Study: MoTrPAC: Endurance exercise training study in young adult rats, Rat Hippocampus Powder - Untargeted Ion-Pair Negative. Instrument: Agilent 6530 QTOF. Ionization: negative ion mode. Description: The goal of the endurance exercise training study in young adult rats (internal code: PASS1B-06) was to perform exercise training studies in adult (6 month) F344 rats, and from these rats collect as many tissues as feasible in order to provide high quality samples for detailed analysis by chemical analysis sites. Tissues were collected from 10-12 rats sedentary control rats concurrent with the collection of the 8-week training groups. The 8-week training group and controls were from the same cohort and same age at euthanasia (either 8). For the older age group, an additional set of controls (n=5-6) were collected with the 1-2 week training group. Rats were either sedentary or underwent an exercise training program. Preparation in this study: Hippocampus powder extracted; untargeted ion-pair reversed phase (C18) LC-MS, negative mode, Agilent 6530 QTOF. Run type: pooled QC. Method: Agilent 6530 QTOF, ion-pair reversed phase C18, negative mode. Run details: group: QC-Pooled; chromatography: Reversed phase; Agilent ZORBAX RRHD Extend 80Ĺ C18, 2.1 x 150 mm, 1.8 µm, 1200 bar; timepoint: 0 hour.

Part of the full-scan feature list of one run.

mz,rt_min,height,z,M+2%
1024.942,1.02,1.4e4,-,-
494.990,1.08,8.4e3,-,-
674.981,1.08,6.6e3,-,-
856.971,1.08,5.5e3,-,-
1122.990,1.10,1.5e4,-,-
503.009,1.10,9.8e3,-,-
481.014,1.10,6.8e3,-,-
696.976,1.12,1.4e5,1,32
794.960,1.12,1.2e5,1,42
892.943,1.12,8.6e4,1,53
974.951,1.12,7.1e4,1,51
990.926,1.12,6.5e4,1,58
728.926,1.12,6.1e4,1,48
860.993,1.12,5.7e4,1,-
958.976,1.12,5.4e4,1,43
1056.959,1.12,4.7e4,-,-
1154.942,1.12,3.6e4,1,57
1170.917,1.12,3.4e4,1,79
1006.902,1.12,3.3e4,-,-
1040.983,1.12,3.0e4,1,44
1138.967,1.12,2.8e4,1,52
943.001,1.12,2.7e4,-,-
1058.958,1.12,2.6e4,1,19
1186.893,1.12,2.3e4,-,-
1008.901,1.12,2.3e4,1,31
845.018,1.12,2.2e4,1,33
924.892,1.12,2.0e4,1,70
1188.897,1.12,1.8e4,-,-
548.935,1.12,1.6e4,-,-
59.018,1.12,1.4e4,-,-
1022.876,1.12,1.3e4,1,62
744.901,1.12,1.2e4,1,61
945.001,1.12,1.1e4,-,-
814.933,1.12,1.0e4,1,-
798.959,1.12,9.5e3,-,-
1092.911,1.12,9.1e3,1,-
1065.947,1.12,8.7e3,1,23
1106.936,1.12,8.7e3,1,-
502.013,1.12,8.1e3,-,-
1157.944,1.12,7.5e3,1,26
1196.944,1.12,7.5e3,1,-
1124.988,1.12,7.5e3,1,-
842.884,1.12,7.4e3,-,-
1081.923,1.12,6.9e3,1,-
452.950,1.12,6.4e3,-,-
1130.917,1.12,6.1e3,1,-
1187.945,1.12,6.1e3,-,-
1032.930,1.12,6.0e3,1,-
1190.898,1.12,5.9e3,-,-
1146.951,1.12,5.8e3,1,83
1105.945,1.12,5.7e3,2,-
1016.956,1.12,5.6e3,1,-
1113.940,1.12,5.6e3,2,-
1027.008,1.12,5.5e3,-,-
1195.943,1.12,5.4e3,-,-
614.968,1.13,1.3e5,1,34
712.951,1.13,1.3e5,1,37
141.026,1.13,1.3e5,1,-
598.993,1.13,1.2e5,1,27
778.985,1.13,1.1e5,1,32
810.934,1.13,9.3e4,1,49
681.001,1.13,8.8e4,-,-
876.968,1.13,8.5e4,1,41
516.985,1.13,8.1e4,1,24
630.943,1.13,7.8e4,1,41
419.001,1.13,7.3e4,1,17
434.976,1.13,6.5e4,1,-
583.018,1.13,6.3e4,1,-
908.918,1.13,5.9e4,1,52
532.960,1.13,5.9e4,1,33
321.018,1.13,5.2e4,1,9
1072.934,1.13,5.1e4,1,70
763.010,1.13,5.1e4,1,-
336.993,1.13,4.9e4,1,16
403.026,1.13,4.3e4,-,-
826.910,1.13,4.0e4,1,54
1088.910,1.13,3.8e4,1,69
665.027,1.13,3.5e4,-,-
157.001,1.13,3.3e4,-,-
305.043,1.13,2.7e4,-,-
683.001,1.13,2.3e4,1,-
450.951,1.13,2.3e4,-,-
646.918,1.13,2.2e4,1,40
239.010,1.13,2.1e4,-,-
223.035,1.13,2.0e4,-,-
1104.885,1.13,1.9e4,1,80
352.968,1.13,1.6e4,-,-
387.051,1.13,1.4e4,1,-
1075.937,1.13,1.0e4,-,-
716.950,1.13,9.9e3,-,-
896.942,1.13,9.4e3,-,-
912.916,1.13,8.3e3,-,-
649.051,1.13,7.8e3,-,-
550.934,1.13,7.0e3,-,-
732.925,1.13,6.3e3,-,-
1120.860,1.13,6.0e3,-,-
1064.947,1.13,5.7e3,-,-
830.909,1.13,5.6e3,-,-
1009.031,1.13,5.4e3,-,-
145.062,1.23,5.8e4,-,-
402.165,1.23,2.9e4,1,-
214.049,1.23,1.7e4,-,-
471.152,1.23,9.5e3,1,-
325.125,1.23,7.6e3,-,-
381.111,1.25,7.2e4,1,7
846.194,1.25,1.4e4,-,-
971.210,1.25,1.3e4,-,-
721.180,1.25,1.3e4,-,-
499.052,1.26,5.4e4,1,20
631.139,1.26,4.8e4,-,-
756.154,1.26,4.3e4,-,-
874.095,1.26,4.2e4,1,40
881.168,1.26,4.1e4,-,-
749.081,1.26,4.1e4,1,35
624.066,1.26,3.3e4,-,-
1006.182,1.26,3.3e4,-,-
999.110,1.26,2.5e4,-,-
506.123,1.26,2.2e4,-,-
839.123,1.26,1.8e4,-,-
589.093,1.26,1.5e4,-,-
883.166,1.26,1.3e4,-,-
714.108,1.26,1.1e4,-,-
1008.180,1.26,1.1e4,-,-
626.063,1.26,9.7e3,-,-
633.138,1.26,9.0e3,-,-
79.958,1.26,8.9e3,-,-
249.023,1.28,1.0e5,1,9
630.121,1.28,5.2e4,-,-
887.220,1.28,2.9e4,-,-
755.136,1.28,2.9e4,-,-
637.191,1.28,2.7e4,-,-
762.206,1.28,2.3e4,-,-
1018.290,1.28,1.3e4,-,-
720.161,1.28,1.2e4,-,-
845.177,1.28,1.0e4,-,-
595.148,1.28,7.5e3,-,-
374.037,1.28,7.4e3,-,-
124.008,1.30,9.7e4,1,4
636.176,1.30,4.9e4,-,-
505.106,1.30,4.3e4,-,-
892.260,1.30,2.5e4,1,-
898.315,1.30,2.0e4,1,-
761.191,1.30,1.6e4,-,-
767.246,1.30,1.5e4,-,-
643.249,1.30,1.2e4,1,11
768.261,1.30,1.2e4,-,-
380.092,1.30,1.2e4,-,-
1154.400,1.30,1.1e4,1,-
1023.329,1.30,8.5e3,-,-
339.064,1.30,7.2e3,-,-
1029.384,1.30,7.1e3,1,-
511.161,1.31,3.5e4,1,12
773.301,1.31,2.6e4,1,-
904.370,1.31,1.9e4,-,-
905.384,1.31,1.5e4,1,14
1160.454,1.31,1.4e4,1,33
387.164,1.31,1.4e4,1,-
1166.509,1.31,1.4e4,1,32
642.231,1.31,9.4e3,-,-
1035.441,1.31,9.2e3,1,21
779.356,1.33,1.6e5,1,11
1172.564,1.33,6.7e4,1,20
648.286,1.33,4.0e4,1,11
1178.619,1.33,3.2e4,1,16
386.147,1.33,2.9e4,-,-
654.341,1.33,2.9e4,1,-
785.410,1.33,2.7e4,1,-
517.216,1.33,2.5e4,1,-
392.202,1.33,2.4e4,1,-
523.271,1.33,1.6e4,1,-
255.077,1.33,1.6e4,1,-
261.132,1.33,1.4e4,-,-
910.425,1.33,1.2e4,1,27
916.480,1.33,9.6e3,1,-
1047.549,1.33,5.7e3,-,-
130.063,1.35,2.7e4,1,-
88.041,1.35,1.5e4,-,-
851.401,1.35,1.1e4,-,-
595.316,1.35,8.9e3,1,-
313.128,1.38,6.9e3,-,-
585.218,1.40,7.6e3,-,-
140.012,1.41,1.8e4,-,-
323.078,1.41,1.4e4,-,-
736.186,1.41,1.2e4,1,-
877.205,1.41,6.8e3,-,-
919.252,1.41,6.1e3,1,-
605.117,1.43,2.2e4,1,6
464.097,1.43,2.1e4,1,-
281.031,1.43,2.1e4,1,-
788.183,1.43,7.9e3,1,-
647.163,1.43,7.2e3,1,-
887.154,1.45,9.2e3,1,-
78.960,1.45,6.8e3,-,-
929.201,1.45,6.6e3,1,12
1028.173,1.45,6.0e3,1,19
845.107,1.60,8.1e3,-,-
444.032,1.61,7.1e3,-,-
135.031,2.00,7.0e3,-,-
180.067,2.20,5.7e3,-,-
151.026,2.23,1.9e4,1,-
